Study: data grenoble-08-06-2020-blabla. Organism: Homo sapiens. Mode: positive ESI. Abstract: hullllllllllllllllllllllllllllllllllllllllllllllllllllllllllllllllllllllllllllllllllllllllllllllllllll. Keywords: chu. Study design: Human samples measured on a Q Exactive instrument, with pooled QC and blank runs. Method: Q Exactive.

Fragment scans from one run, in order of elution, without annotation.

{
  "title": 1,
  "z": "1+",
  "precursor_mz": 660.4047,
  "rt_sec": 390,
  "masses": [413.311,660.404,467.343,431.321,449.333,95.087,145.103,159.119,625.367,227.183],
  "heights": [1000,782,390,235,168,165,147,134,107,106]
}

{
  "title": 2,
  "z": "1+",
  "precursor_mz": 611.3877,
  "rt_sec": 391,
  "masses": [557.356,575.366,381.320,611.385,399.332,145.103,593.377,109.103,107.087,81.072],
  "heights": [1000,962,780,779,517,375,351,279,273,273]
}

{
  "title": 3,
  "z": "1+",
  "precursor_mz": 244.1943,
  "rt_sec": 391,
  "masses": [226.183,180.177,83.087,163.150,81.072,95.087,107.087,69.072,55.056,97.103],
  "heights": [1000,188,123,104,101,88,70,67,63,59]
}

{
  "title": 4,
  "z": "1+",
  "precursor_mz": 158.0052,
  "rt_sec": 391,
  "masses": [125.005,97.009,106.994,148.021,78.999,120.026,130.010,112.114,55.936,158.005],
  "heights": [1000,415,259,135,111,46,41,29,28,21]
}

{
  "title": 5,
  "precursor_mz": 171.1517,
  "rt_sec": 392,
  "masses": [148.021,171.152,97.009,89.073,72.046,120.026,148.979,130.010,83.087,78.999],
  "heights": [1000,806,803,543,500,376,340,318,133,120]
}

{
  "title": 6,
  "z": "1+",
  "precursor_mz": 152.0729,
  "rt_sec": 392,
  "masses": [152.073,110.062,88.006,97.011,111.022,115.966,133.977,134.062,106.017,100.016],
  "heights": [1000,876,329,249,210,66,37,36,27,27]
}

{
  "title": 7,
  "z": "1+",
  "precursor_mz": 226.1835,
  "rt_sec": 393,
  "masses": [226.183,180.177,83.087,81.072,163.151,55.056,107.087,161.972,95.087,97.103],
  "heights": [1000,382,253,226,214,167,163,161,153,118]
}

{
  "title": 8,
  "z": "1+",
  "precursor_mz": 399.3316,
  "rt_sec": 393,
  "masses": [399.331,381.320,145.103,109.103,81.072,107.088,159.119,95.087,105.072,93.072],
  "heights": [1000,784,186,169,151,142,130,114,99,97]
}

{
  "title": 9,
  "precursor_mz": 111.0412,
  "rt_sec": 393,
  "masses": [88.006,97.011,87.006,99.015,83.062,100.013,106.017,79.000,68.051,55.056],
  "heights": [1000,868,305,82,71,66,66,57,56,31]
}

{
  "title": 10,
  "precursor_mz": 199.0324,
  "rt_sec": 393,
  "masses": [125.005,158.005,176.016,106.994,97.009,74.098,148.021,78.999,128.953,146.963],
  "heights": [1000,435,389,353,218,174,111,86,67,56]
}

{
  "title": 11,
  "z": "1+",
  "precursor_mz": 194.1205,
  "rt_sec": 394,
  "masses": [194.120,135.046,58.067,107.051,170.975,141.972,82.935,149.062,176.073,109.961],
  "heights": [1000,619,198,80,52,45,32,21,17,16]
}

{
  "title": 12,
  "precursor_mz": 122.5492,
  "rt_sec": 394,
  "masses": [79.020,88.025,95.051,81.072,56.966,105.072,100.026,80.051,67.056,79.056],
  "heights": [1000,870,870,533,515,408,291,222,192,191]
}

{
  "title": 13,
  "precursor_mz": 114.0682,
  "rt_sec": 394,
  "masses": [114.068,86.073,68.051,72.939,104.084,91.003,72.046,86.062,90.950,72.082],
  "heights": [1000,98,81,32,28,27,20,18,10,9]
}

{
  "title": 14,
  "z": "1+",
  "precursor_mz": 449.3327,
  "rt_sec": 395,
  "masses": [431.321,413.310,449.332,395.301,145.103,97.067,109.103,81.072,159.119,67.056],
  "heights": [1000,857,462,284,225,204,181,159,149,110]
}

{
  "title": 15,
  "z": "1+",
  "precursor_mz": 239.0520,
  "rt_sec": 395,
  "masses": [239.052,131.062,53.040,144.046,95.051,141.003,159.070,98.049,179.030,136.023],
  "heights": [1000,219,181,149,125,100,79,47,38,35]
}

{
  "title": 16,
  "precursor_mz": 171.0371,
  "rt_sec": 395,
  "masses": [148.021,97.009,89.073,72.046,120.026,130.010,148.979,78.999,83.087,55.056],
  "heights": [1000,842,632,539,421,376,199,163,149,87]
}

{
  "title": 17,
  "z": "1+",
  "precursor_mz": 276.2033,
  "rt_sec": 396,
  "masses": [259.176,163.150,83.087,181.161,61.012,55.056,69.072,276.204,107.087,97.103],
  "heights": [1000,335,222,214,199,160,136,126,126,125]
}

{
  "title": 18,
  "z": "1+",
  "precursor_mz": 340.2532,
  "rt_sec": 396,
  "masses": [85.030,340.253,60.082,81.072,95.087,67.056,144.104,161.135,137.135],
  "heights": [1000,849,108,63,61,32,28,23,21]
}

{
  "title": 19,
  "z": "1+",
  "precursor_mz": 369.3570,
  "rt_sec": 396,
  "masses": [369.357,147.119,81.072,95.087,109.103,161.135,135.119,105.072,93.072,107.087],
  "heights": [1000,201,191,175,173,172,110,106,93,91]
}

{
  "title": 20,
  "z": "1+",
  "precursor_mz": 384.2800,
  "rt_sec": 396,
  "masses": [384.280,121.103,163.150,81.072,95.087,85.030,93.072,107.087,60.082,67.056],
  "heights": [1000,157,157,150,126,117,116,101,97,91]
}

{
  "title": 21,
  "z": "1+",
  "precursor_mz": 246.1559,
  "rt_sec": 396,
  "masses": [246.156,229.129,142.161,109.103,81.072,197.120,69.072,87.028,200.150,58.997],
  "heights": [1000,420,340,255,231,218,165,164,161,148]
}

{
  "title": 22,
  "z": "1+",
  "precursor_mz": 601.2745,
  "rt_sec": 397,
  "masses": [299.143,601.274,303.138,301.159,225.105,271.148,285.127,243.116,212.134,300.149],
  "heights": [1000,345,172,107,100,90,79,76,72,60]
}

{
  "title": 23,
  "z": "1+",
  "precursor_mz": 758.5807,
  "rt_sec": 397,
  "masses": [184.076,758.580,86.098,125.002,60.082,71.075,104.109,98.986],
  "heights": [1000,574,387,246,84,45,26,23]
}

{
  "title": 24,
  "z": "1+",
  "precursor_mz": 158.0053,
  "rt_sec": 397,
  "masses": [125.005,97.010,106.994,148.021,78.999,120.026,130.010,112.114,55.936,112.078],
  "heights": [1000,438,262,128,116,45,45,24,23,20]
}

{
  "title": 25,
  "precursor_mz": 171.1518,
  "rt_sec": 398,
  "masses": [148.021,171.152,97.010,89.073,72.046,120.026,148.979,130.010,83.087,78.999],
  "heights": [1000,927,829,630,577,444,383,377,149,130]
}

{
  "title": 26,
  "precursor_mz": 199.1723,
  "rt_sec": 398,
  "masses": [125.005,158.005,176.016,106.994,128.953,146.963,97.010,74.098,55.936,158.964],
  "heights": [1000,458,393,354,301,280,214,190,168,157]
}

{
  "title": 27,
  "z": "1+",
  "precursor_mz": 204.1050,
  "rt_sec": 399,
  "masses": [186.094,204.105,130.067,144.083,168.083,158.099,60.046,55.019,139.984],
  "heights": [1000,242,161,143,132,71,59,28,24]
}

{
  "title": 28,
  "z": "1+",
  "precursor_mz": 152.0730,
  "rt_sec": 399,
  "masses": [152.073,110.062,88.006,97.011,111.022,115.966,133.977,106.017,111.046,100.016],
  "heights": [1000,840,291,241,215,55,39,35,31,26]
}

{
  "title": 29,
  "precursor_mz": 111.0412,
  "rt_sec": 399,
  "masses": [88.006,97.011,87.006,99.016,83.062,106.017,68.051,96.011,79.001,82.054],
  "heights": [1000,858,237,78,69,65,62,47,40,31]
}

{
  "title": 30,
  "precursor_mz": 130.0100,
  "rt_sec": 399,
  "masses": [97.010,84.083,120.026,84.046,78.999,56.051,108.025,60.988,125.005,85.009],
  "heights": [1000,462,393,355,104,40,34,34,30,24]
}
